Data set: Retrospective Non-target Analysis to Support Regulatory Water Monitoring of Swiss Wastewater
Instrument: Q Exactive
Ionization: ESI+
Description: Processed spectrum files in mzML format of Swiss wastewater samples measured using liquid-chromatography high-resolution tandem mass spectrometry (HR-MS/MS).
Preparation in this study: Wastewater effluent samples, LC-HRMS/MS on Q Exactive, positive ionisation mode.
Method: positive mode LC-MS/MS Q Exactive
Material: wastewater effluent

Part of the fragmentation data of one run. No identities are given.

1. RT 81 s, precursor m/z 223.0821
	58.0654 | 92
	91.0581 | 72
	149.0240 | 999
	164.8767 | 97
	176.9376 | 78

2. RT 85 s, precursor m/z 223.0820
	127.9247 | 75
	149.0240 | 999
	162.9437 | 79
	194.9262 | 115

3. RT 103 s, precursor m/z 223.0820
	53.9187 | 62
	120.0529 | 75
	149.0238 | 999
	176.9372 | 69
	177.1660 | 64
	185.2126 | 70

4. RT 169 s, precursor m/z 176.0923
	56.9651 | 14
	84.9600 | 999
	90.9768 | 46
	102.9706 | 178
	107.9671 | 169
	116.9864 | 11
	120.9811 | 38
	121.0170 | 13
	125.9870 | 95
	130.0172 | 88
	143.9969 | 66
	158.0670 | 21
	158.0815 | 15
	161.9625 | 56
	176.0923 | 148

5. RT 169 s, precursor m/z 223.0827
	56.9651 | 97
	62.9821 | 95
	80.9481 | 92
	84.9600 | 428
	90.9769 | 265
	158.9282 | 652
	162.9314 | 94
	164.9181 | 83
	164.9307 | 95
	164.9454 | 91
	176.9388 | 846
	186.9233 | 416
	190.9540 | 320
	194.9051 | 139
	194.9494 | 168
	204.9339 | 999
	208.9630 | 126
	212.9157 | 103

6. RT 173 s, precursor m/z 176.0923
	56.9651 | 12
	56.9873 | 10
	84.9600 | 999
	90.9767 | 20
	102.9706 | 159
	107.0011 | 12
	107.9671 | 117
	112.0064 | 19
	116.0707 | 23
	120.9812 | 40
	125.9866 | 69
	130.0172 | 72
	143.9971 | 81
	158.0669 | 27
	158.0818 | 17
	161.9626 | 59
	176.0922 | 233

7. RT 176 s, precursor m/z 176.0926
	56.9652 | 18
	84.9600 | 999
	102.9706 | 224
	107.9672 | 59
	116.0712 | 27
	120.9813 | 32
	124.1354 | 16
	125.9867 | 100
	130.0171 | 72
	130.0874 | 14
	131.0356 | 16
	143.9975 | 85
	157.9766 | 17
	158.0674 | 28
	158.0810 | 19
	161.9618 | 118
	162.9940 | 17
	176.0925 | 259

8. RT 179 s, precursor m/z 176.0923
	56.9651 | 23
	58.0656 | 18
	84.9600 | 999
	102.9706 | 199
	107.9669 | 25
	112.0059 | 16
	120.9810 | 47
	125.9864 | 80
	130.0173 | 67
	133.9671 | 49
	143.9970 | 59
	158.0673 | 23
	158.0815 | 26
	160.9611 | 25
	161.9621 | 145
	162.0065 | 17
	172.0423 | 17
	176.0924 | 247

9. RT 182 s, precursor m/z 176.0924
	56.9652 | 21
	84.9600 | 999
	102.9708 | 163
	116.9857 | 18
	120.9813 | 49
	125.9868 | 79
	130.0179 | 60
	132.9668 | 19
	133.9671 | 44
	140.0713 | 26
	143.9978 | 79
	148.0525 | 21
	157.9763 | 31
	158.0667 | 58
	158.0812 | 27
	161.9622 | 227
	176.0924 | 267

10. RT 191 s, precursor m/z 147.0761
	68.9825 | 55
	84.9602 | 155
	86.9929 | 133
	87.0097 | 143
	92.9499 | 66
	104.0196 | 72
	105.0037 | 271
	105.0205 | 412
	106.0044 | 65
	114.9556 | 177
	115.0048 | 145
	119.0192 | 162
	123.0310 | 72
	129.0213 | 123
	132.9664 | 999
	132.9987 | 97
	133.0155 | 543
	133.0352 | 76

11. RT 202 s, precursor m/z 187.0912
	56.9652 | 192
	84.9600 | 82
	88.0218 | 110
	102.9706 | 25
	109.1014 | 35
	125.0713 | 58
	130.9331 | 58
	132.0143 | 26
	136.9316 | 191
	141.1026 | 27
	142.0865 | 29
	148.9437 | 26
	154.9421 | 487
	158.9282 | 788
	159.0680 | 31
	169.0977 | 34
	172.9530 | 930
	176.9389 | 999

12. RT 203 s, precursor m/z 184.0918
	58.0655 | 32
	84.0812 | 16
	84.9600 | 999
	88.9528 | 27
	101.9502 | 29
	102.0917 | 15
	102.9706 | 184
	119.9605 | 15
	120.9811 | 39
	137.9717 | 16
	138.0557 | 25
	138.0661 | 24
	138.0923 | 16
	138.1032 | 31
	156.0336 | 67
	166.0500 | 43
	166.0622 | 45
	174.0444 | 56

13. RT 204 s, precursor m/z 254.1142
	124.0415 | 295
	158.9286 | 365
	164.0707 | 633
	164.1634 | 265
	165.0547 | 292
	172.9523 | 341
	176.9382 | 382
	189.9586 | 356
	204.9339 | 305
	207.9687 | 370
	221.9473 | 349
	236.0926 | 999
	240.0981 | 404

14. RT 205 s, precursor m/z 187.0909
	56.9652 | 175
	70.0654 | 26
	84.9599 | 90
	88.0218 | 108
	109.1016 | 30
	115.0700 | 32
	125.0715 | 72
	130.9332 | 54
	136.9314 | 182
	140.0711 | 26
	148.9440 | 28
	151.0867 | 27
	154.9421 | 451
	158.9283 | 819
	159.0680 | 43
	169.0970 | 75
	172.9530 | 953
	176.9388 | 999

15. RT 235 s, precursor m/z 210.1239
	136.9323 | 169
	139.1547 | 37
	154.9422 | 365
	159.0691 | 39
	172.9531 | 999
	186.9684 | 45
	187.0633 | 66
	190.9635 | 144
	192.1022 | 65

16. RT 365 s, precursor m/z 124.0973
	81.9633 | 999
	82.9474 | 14
	84.0448 | 21
	84.0560 | 18
	84.0811 | 100
	84.9600 | 144
	85.0889 | 11
	102.9708 | 19
	108.0561 | 12

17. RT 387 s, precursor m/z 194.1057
	58.0655 | 283
	59.0734 | 18
	83.0605 | 17
	84.9600 | 124
	96.0685 | 34
	102.9705 | 26
	107.0495 | 39
	129.9488 | 18
	129.9815 | 53
	132.1021 | 41
	135.0445 | 999
	138.0579 | 36
	147.9924 | 44
	148.0400 | 54
	148.0764 | 44
	152.0707 | 18
	158.0984 | 79
	176.0706 | 47

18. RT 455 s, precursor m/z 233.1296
	61.0111 | 34
	95.0607 | 11
	97.0764 | 11
	127.0329 | 999
	139.0331 | 87
	141.0486 | 61
	141.0666 | 16
	144.0659 | 12
	155.0279 | 451
	167.0278 | 24
	185.0387 | 772
	215.0831 | 15
	215.1016 | 16
	233.1300 | 13

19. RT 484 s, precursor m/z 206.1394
	58.0654 | 13
	89.0235 | 35
	105.0704 | 39
	120.0561 | 999
	133.0656 | 39
	149.0602 | 119
	151.0757 | 112
	158.0986 | 14
	162.0548 | 11
	163.0758 | 18
	164.0053 | 15
	190.0875 | 30

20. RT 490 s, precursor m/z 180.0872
	84.9599 | 999
	85.0288 | 313
	95.0608 | 466
	102.9708 | 416
	120.0814 | 465
	121.0652 | 765
	134.0126 | 385
	138.0555 | 446
	138.0916 | 428
	148.0395 | 485
	152.0714 | 385
	152.1083 | 384
	162.0546 | 687
	162.0925 | 409
	163.1063 | 656

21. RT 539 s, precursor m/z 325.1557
	83.0605 | 804
	96.0686 | 999
	97.0719 | 407
	97.9474 | 413
	191.0434 | 466
	231.7376 | 547

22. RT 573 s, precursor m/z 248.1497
	70.0654 | 41
	99.0920 | 999
	118.0654 | 28
	119.0860 | 46
	126.1646 | 25
	178.0868 | 41
	184.0285 | 47
	186.1038 | 31
	202.0860 | 32
	230.0880 | 26

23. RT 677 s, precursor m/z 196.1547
	83.9171 | 313
	90.9481 | 496
	92.0376 | 286
	136.0390 | 347
	136.0759 | 675
	136.1124 | 381
	138.1284 | 440
	150.0930 | 310
	150.1281 | 916
	151.0761 | 420
	164.0436 | 779
	164.0695 | 358
	164.1078 | 412
	168.0681 | 415
	178.0871 | 763
	178.1237 | 999

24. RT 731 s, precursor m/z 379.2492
	75.9861 | 309
	80.9480 | 737
	83.0605 | 999
	95.0860 | 383
	96.0682 | 454
	102.0916 | 478
	121.0650 | 400
	149.0603 | 916
	150.1662 | 311
	184.0979 | 435

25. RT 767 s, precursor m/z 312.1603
	82.8714 | 21
	109.0447 | 48
	125.8381 | 19
	205.0511 | 61
	230.0374 | 373
	231.0452 | 999
	263.1084 | 25
	266.0155 | 105

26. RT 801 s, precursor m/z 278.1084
	83.0495 | 221
	127.9736 | 61
	151.0744 | 60
	157.9670 | 66
	175.8938 | 61
	195.0808 | 89
	196.0658 | 999
	251.1178 | 66

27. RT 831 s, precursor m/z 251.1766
	59.0495 | 127
	80.9483 | 47
	81.0700 | 31
	93.0703 | 23
	95.0861 | 46
	98.9845 | 999
	105.0702 | 25
	107.0864 | 24
	109.1013 | 24
	119.0859 | 34
	133.1017 | 23
	145.1020 | 35
	173.1331 | 31
	180.0690 | 26
	187.1490 | 29
	191.1436 | 47
	205.1604 | 33
	233.1536 | 31

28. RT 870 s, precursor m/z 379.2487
	62.9821 | 290
	80.9484 | 524
	81.0701 | 680
	83.0605 | 815
	93.9817 | 277
	95.0858 | 354
	96.0687 | 495
	98.0604 | 829
	102.0914 | 285
	121.0653 | 473
	133.0655 | 260
	149.0600 | 999
	190.1062 | 499
	220.7944 | 304
	250.0270 | 261
	275.0262 | 269
	331.3679 | 291
	337.7790 | 282

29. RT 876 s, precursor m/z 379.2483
	62.9821 | 292
	80.9481 | 654
	81.0703 | 666
	82.9449 | 290
	83.0606 | 856
	95.0858 | 900
	96.0685 | 736
	98.0604 | 744
	102.0914 | 333
	121.0655 | 574
	123.0920 | 461
	133.0653 | 367
	139.0874 | 436
	149.0604 | 999
	248.1184 | 311
	304.0701 | 372
	353.2569 | 362
	359.3802 | 321

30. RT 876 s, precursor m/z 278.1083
	57.0702 | 70
	58.0735 | 31
	109.1014 | 43
	180.1103 | 76
	215.0516 | 43
	235.1707 | 122
	236.1732 | 999
	252.8858 | 40
	260.1681 | 36

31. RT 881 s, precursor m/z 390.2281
	52.9678 | 22
	62.0605 | 47
	66.9155 | 24
	80.9480 | 146
	82.9451 | 31
	90.9768 | 27
	94.0125 | 27
	98.0605 | 28
	149.0246 | 31
	166.0776 | 87
	167.0816 | 71
	201.0471 | 699
	202.0506 | 999
	350.2067 | 44
	390.2255 | 42
